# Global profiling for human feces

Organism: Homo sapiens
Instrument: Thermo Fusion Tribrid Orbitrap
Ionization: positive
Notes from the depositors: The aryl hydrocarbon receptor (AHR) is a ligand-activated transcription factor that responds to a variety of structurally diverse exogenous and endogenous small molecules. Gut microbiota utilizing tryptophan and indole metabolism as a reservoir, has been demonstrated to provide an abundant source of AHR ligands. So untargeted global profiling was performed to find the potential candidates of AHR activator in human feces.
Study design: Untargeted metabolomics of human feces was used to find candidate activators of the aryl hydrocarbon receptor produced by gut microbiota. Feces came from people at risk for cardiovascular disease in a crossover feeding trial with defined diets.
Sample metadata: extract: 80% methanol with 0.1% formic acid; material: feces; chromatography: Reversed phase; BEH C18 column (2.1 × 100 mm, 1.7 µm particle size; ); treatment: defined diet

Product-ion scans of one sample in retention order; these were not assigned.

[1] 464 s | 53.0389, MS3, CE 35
51.023 100

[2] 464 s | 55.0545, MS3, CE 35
51.470 100
50.288 98
50.375 88

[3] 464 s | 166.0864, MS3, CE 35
124.076 100
107.073 26
106.065 24
120.081 24
96.081 23
148.076 13
166.089 13
79.055 7
81.057 5
122.096 4
148.171 3
59.063 3
80.050 3
138.093 2
117.870 2
71.813 2

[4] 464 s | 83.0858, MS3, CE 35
55.054 100
75.246 12
59.986 12
63.195 11
52.348 11
54.476 11
65.577 10
50.121 10
54.337 10
63.163 10
50.953 10
75.771 10
60.196 9
61.558 9
64.604 9
71.557 9
55.587 9
79.501 9

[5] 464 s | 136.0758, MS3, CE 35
77.039 100
91.054 88
136.075 70
95.049 66

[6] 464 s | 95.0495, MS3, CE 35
77.039 100
95.049 92

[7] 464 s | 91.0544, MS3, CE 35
91.055 100
65.039 55

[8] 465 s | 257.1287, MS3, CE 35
178.291 100
229.134 74
148.171 62
123.795 30
190.286 29
50.550 27

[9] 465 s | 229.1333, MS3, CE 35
229.133 100
201.139 81
148.190 46
148.165 31
178.264 26
71.494 23
155.019 20
196.184 20
111.441 18
53.760 18
97.422 18
89.373 17

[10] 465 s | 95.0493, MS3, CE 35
56.239 100
52.098 96
91.377 92
54.664 87
68.948 87
90.073 85
60.282 78
70.175 78
63.573 76
50.527 76
92.302 76
69.933 75
74.275 74
78.164 73
63.556 72
77.484 72
67.661 72
80.761 71
73.268 70
90.125 69
81.901 69
90.089 69

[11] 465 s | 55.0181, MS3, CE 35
52.857 100

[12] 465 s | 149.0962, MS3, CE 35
121.065 100
149.095 15
93.880 15
